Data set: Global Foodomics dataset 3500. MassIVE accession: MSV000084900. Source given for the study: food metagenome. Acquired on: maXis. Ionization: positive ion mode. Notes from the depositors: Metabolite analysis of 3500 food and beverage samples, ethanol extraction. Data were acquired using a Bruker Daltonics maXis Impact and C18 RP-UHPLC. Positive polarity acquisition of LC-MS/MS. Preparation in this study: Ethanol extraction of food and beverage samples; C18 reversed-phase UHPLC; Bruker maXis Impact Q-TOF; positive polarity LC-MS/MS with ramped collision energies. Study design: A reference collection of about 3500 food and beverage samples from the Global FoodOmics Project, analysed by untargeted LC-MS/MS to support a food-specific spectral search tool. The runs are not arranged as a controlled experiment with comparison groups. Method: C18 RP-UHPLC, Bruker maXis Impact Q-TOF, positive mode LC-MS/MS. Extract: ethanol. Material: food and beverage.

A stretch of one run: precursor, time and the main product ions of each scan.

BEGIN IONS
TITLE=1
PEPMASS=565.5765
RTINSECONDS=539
281.299 24
282.283 100
283.289 25
299.314 22
300.316 7
309.332 24
310.316 86
311.321 26
312.326 7
327.342 20
328.346 15
565.577 12
END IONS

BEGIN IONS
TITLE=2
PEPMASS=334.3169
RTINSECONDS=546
95.051 6
98.062 21
105.073 5
121.102 7
135.119 5
152.111 5
166.130 5
332.301 100
334.317 29
END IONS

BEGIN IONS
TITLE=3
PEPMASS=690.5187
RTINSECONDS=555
109.104 3
111.120 1
121.103 1
123.115 2
135.121 2
137.134 2
149.138 2
184.078 14
219.215 2
237.224 6
239.241 5
240.242 2
280.267 4
282.283 4
283.284 1
296.300 8
311.261 5
313.280 4
549.497 100
550.500 41
551.507 8
575.514 1
END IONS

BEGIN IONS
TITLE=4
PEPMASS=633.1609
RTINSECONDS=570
149.047 2
155.148 2
223.068 7
224.069 5
225.047 3
226.048 2
281.053 1
283.056 2
285.011 3
286.017 3
287.013 5
299.067 6
300.066 5
301.064 7
302.067 2
342.021 2
355.077 6
355.287 3
356.079 7
357.077 14
358.076 3
360.037 2
361.031 4
371.108 3
372.112 2
373.105 5
377.269 2
383.316 1
411.344 2
431.098 2
467.415 2
633.160 100
END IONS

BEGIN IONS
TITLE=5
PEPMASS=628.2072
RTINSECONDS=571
91.058 3
147.068 3
149.046 10
167.063 3
207.037 2
223.067 55
224.066 9
225.049 24
226.046 5
227.047 4
239.095 2
267.004 15
269.003 2
281.055 19
285.016 33
286.015 8
287.011 5
297.086 7
299.066 47
300.066 14
301.063 6
341.018 9
342.027 4
355.077 100
356.077 34
357.071 21
358.080 5
359.033 27
360.037 7
361.035 6
371.107 25
372.109 11
373.102 5
429.094 12
430.096 4
431.088 3
END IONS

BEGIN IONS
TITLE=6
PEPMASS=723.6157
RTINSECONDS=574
149.001 1
184.078 2
548.486 1
601.533 1
666.500 1
723.613 100
END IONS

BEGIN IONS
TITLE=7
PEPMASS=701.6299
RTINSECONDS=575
105.072 4
117.070 1
125.002 2
131.088 4
145.104 2
173.135 1
184.076 63
185.078 2
201.166 2
215.181 1
286.224 1
355.306 11
356.307 3
367.305 3
368.307 1
384.332 100
385.336 27
386.338 4
401.359 46
402.361 11
403.368 1
575.511 1
603.543 1
665.607 23
666.614 12
667.613 3
END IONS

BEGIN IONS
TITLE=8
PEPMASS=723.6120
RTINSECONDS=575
114.070 1
184.079 4
542.500 1
548.488 1
597.492 1
599.505 2
601.528 1
625.515 1
666.493 2
721.598 1
723.613 100
END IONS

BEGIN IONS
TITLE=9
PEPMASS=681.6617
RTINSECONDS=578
100.115 7
117.141 3
184.074 2
364.364 16
365.366 4
381.389 100
382.392 19
383.396 4
399.396 1
627.631 2
645.639 74
646.641 34
647.644 8
663.653 7
664.661 3
681.657 3
END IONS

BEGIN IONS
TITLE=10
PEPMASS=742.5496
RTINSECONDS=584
95.086 3
164.009 3
168.080 8
184.077 38
195.009 14
245.232 2
247.245 3
263.240 4
265.258 9
306.286 4
307.284 3
308.299 3
337.279 3
339.293 5
547.485 3
601.528 100
602.532 51
603.536 17
604.543 5
739.516 6
END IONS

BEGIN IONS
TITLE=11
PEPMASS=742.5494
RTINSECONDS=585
81.072 3
109.104 3
123.118 3
135.119 2
137.139 2
164.012 2
168.084 3
184.076 27
185.080 2
195.005 8
263.245 5
264.242 2
265.257 8
306.284 5
308.300 3
337.275 5
339.295 5
547.488 2
569.463 2
599.519 2
601.528 100
602.531 41
603.538 14
604.543 4
END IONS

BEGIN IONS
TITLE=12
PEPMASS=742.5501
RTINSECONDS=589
81.073 3
95.089 2
97.104 1
107.088 1
109.102 4
121.102 3
123.117 3
135.119 2
137.131 2
149.135 1
161.132 2
163.151 2
168.080 4
175.147 1
184.076 26
195.006 6
245.232 2
247.247 2
263.243 4
264.246 2
265.256 7
284.815 2
306.281 4
307.295 2
308.301 4
337.276 5
339.295 5
340.301 2
598.496 2
599.515 1
601.528 100
602.531 40
603.533 14
604.541 3
739.526 2
END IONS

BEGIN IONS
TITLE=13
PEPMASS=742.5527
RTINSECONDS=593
95.086 2
97.102 3
109.102 2
121.102 2
133.104 1
135.119 3
149.134 2
161.136 2
168.080 4
184.076 18
185.080 1
195.005 12
247.245 3
263.241 6
265.256 6
266.264 1
306.285 3
308.302 3
337.280 4
339.290 3
547.475 1
599.515 1
601.529 100
602.533 47
603.541 11
604.544 3
END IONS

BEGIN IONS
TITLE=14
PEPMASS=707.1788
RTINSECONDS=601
184.076 56
185.080 6
223.065 13
225.056 4
226.046 3
227.038 2
283.051 3
285.011 4
286.010 3
287.006 2
296.298 6
297.087 2
299.067 4
300.066 4
301.063 4
310.315 3
341.018 3
343.019 5
355.075 11
356.075 8
357.072 16
358.068 3
359.032 3
359.072 3
360.036 5
361.033 4
372.107 3
373.100 3
431.090 5
563.515 6
564.520 4
707.179 100
END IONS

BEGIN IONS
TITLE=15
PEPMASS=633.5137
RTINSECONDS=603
355.293 12
377.276 4
383.319 5
405.301 7
411.354 5
495.446 16
517.438 6
633.516 100
END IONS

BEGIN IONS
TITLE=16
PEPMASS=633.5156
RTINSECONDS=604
99.080 3
327.255 3
355.291 15
365.121 3
377.273 4
383.323 7
405.307 3
411.352 5
495.452 15
496.453 4
497.460 4
517.435 8
633.515 100
END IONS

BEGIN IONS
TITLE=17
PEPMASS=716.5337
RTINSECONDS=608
121.103 7
184.076 21
237.226 6
306.283 5
311.269 5
313.281 5
419.255 5
536.521 7
547.478 6
575.511 100
576.517 30
577.516 9
621.495 5
END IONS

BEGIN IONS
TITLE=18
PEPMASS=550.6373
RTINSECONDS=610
282.286 5
296.262 8
547.507 5
550.636 100
END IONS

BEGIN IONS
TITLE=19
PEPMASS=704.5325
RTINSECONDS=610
135.120 4
183.043 4
184.075 100
185.075 4
239.239 5
280.272 5
282.284 5
296.297 9
297.302 5
313.274 7
365.101 5
401.358 5
563.513 61
564.517 26
565.514 6
575.510 31
576.518 14
577.518 6
603.544 18
605.563 5
END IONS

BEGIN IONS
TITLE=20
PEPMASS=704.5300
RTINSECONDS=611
86.098 5
184.075 100
185.080 5
203.055 4
239.243 6
296.298 7
310.316 5
313.279 5
563.513 82
564.512 29
565.514 5
575.507 21
576.518 9
577.517 4
603.537 5
604.546 6
605.557 7
END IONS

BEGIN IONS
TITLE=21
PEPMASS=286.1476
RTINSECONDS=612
115.056 22
135.047 35
143.051 37
151.101 6
159.048 6
171.047 20
201.057 100
202.063 16
233.901 4
284.301 8
286.151 5
END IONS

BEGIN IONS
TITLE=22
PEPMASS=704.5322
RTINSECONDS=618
123.122 4
184.075 80
185.077 5
203.055 5
233.231 4
239.242 5
294.283 4
296.298 8
313.278 6
339.291 4
365.109 10
563.511 100
564.515 33
565.521 11
575.513 30
576.510 9
603.541 10
604.539 6
END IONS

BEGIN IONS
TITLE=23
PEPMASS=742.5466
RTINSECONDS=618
123.119 5
149.138 5
184.076 55
195.005 8
263.239 4
265.257 4
306.286 4
339.297 7
601.527 100
602.529 49
603.535 14
605.561 5
END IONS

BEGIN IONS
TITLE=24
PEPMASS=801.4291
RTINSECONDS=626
125.002 3
184.076 100
185.078 6
195.086 2
355.289 4
377.274 3
523.481 7
545.469 4
620.645 2
621.654 3
633.515 75
634.520 35
635.524 7
659.531 3
END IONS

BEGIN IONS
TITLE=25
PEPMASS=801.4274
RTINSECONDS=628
184.075 85
185.077 5
186.075 2
355.286 5
377.270 5
383.320 2
405.307 2
523.479 6
524.484 3
545.465 3
546.465 2
620.639 2
633.514 100
634.519 46
635.519 8
659.529 4
660.536 2
END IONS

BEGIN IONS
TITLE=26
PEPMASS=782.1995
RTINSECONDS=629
173.082 7
184.076 93
224.066 6
285.013 5
287.004 8
300.066 5
301.064 13
355.073 12
356.077 12
357.073 23
358.072 12
360.037 6
361.033 6
374.109 5
432.086 6
633.512 9
634.510 6
782.199 100
END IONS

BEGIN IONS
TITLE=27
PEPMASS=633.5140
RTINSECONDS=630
95.086 1
211.207 2
239.242 2
327.255 2
355.290 15
356.295 3
377.270 9
378.274 2
383.321 11
384.322 2
405.304 5
523.481 12
524.483 4
525.493 2
545.464 4
546.466 2
633.515 100
END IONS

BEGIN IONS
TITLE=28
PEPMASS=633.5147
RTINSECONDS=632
95.088 2
109.104 2
211.212 3
239.242 2
355.288 15
356.291 4
357.297 1
377.272 8
378.272 2
383.320 9
384.327 3
405.304 4
406.300 2
411.351 2
523.479 13
524.484 5
525.484 2
545.459 5
546.461 4
633.515 100
END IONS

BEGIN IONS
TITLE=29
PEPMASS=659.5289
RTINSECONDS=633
355.294 12
358.317 31
359.320 12
375.340 13
377.266 9
384.332 30
385.331 8
401.357 10
409.341 6
495.268 6
549.486 8
607.394 6
640.592 6
659.530 100
END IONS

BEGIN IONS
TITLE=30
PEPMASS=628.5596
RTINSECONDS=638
355.290 95
356.292 25
377.268 19
383.318 100
384.322 20
405.305 11
523.480 84
625.040 15
END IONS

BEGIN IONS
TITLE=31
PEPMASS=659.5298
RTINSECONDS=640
355.289 9
356.300 3
377.270 5
378.279 2
381.304 2
383.324 3
384.326 2
403.287 2
405.307 2
409.337 7
431.315 4
495.279 3
549.494 11
550.502 3
571.470 4
572.479 2
659.531 100
END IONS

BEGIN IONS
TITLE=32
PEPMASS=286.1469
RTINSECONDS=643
112.075 4
115.056 30
116.061 5
117.071 5
135.045 36
136.049 4
143.049 34
144.060 4
159.045 9
171.046 22
173.062 10
201.056 100
202.061 16
228.899 7
284.299 6
286.145 11
END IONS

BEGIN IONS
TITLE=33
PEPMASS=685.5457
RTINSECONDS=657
381.313 4
383.321 10
407.318 8
408.326 6
429.301 8
575.510 11
597.493 4
685.544 100
END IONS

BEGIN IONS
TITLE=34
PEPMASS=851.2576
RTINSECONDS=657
149.049 4
223.066 21
224.067 6
225.046 8
239.097 4
281.055 11
285.015 13
287.010 5
297.088 11
299.065 29
300.063 10
301.062 7
341.021 8
343.012 4
355.074 100
356.076 35
357.075 12
359.031 27
360.032 8
361.025 9
371.104 28
372.105 9
373.100 8
415.036 5
429.091 15
430.093 10
431.089 6
445.126 9
446.130 5
447.122 5
503.102 4
575.509 4
685.548 74
686.546 32
687.559 6
711.561 4
END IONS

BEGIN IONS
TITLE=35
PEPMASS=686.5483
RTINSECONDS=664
105.072 8
106.074 2
109.105 2
131.088 4
145.100 2
355.305 6
384.250 1
384.331 64
385.333 16
386.347 100
387.350 30
388.353 7
401.359 19
402.361 8
403.372 21
404.375 5
405.379 2
513.260 3
569.325 1
575.507 2
647.371 2
667.617 18
668.622 10
669.625 2
686.548 5
END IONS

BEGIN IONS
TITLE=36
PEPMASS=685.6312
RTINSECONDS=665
105.071 11
117.070 2
122.099 4
131.086 6
145.099 2
355.303 9
356.310 2
367.303 2
384.330 64
385.334 18
386.346 100
387.350 25
388.347 3
401.358 22
402.363 6
403.374 20
404.375 6
513.271 2
569.324 2
576.514 1
667.620 20
668.625 5
669.632 3
END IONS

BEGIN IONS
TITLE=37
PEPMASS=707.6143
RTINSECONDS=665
409.337 2
563.511 3
601.516 2
705.585 10
707.615 100
END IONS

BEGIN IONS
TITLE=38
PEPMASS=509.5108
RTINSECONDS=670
226.219 15
253.267 10
254.251 100
255.254 20
256.263 3
271.278 18
272.281 2
281.298 16
282.282 98
283.287 22
299.310 13
300.309 3
309.325 2
310.316 13
311.318 3
327.343 3
509.509 4
END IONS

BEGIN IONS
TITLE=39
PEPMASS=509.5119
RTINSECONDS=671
226.221 26
227.227 6
253.266 17
254.251 84
255.256 17
256.270 4
271.278 8
281.297 13
282.283 100
283.284 18
299.309 11
310.317 24
311.314 10
327.348 6
381.804 5
507.332 4
509.518 5
END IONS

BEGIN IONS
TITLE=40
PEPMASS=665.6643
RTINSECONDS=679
100.114 13
136.064 5
207.097 4
283.270 4
311.295 12
364.360 14
365.374 4
366.377 18
367.384 7
381.389 81
382.391 23
383.405 87
384.408 23
385.415 5
397.379 4
495.275 5
551.339 4
647.654 100
648.656 44
649.662 10
663.465 7
END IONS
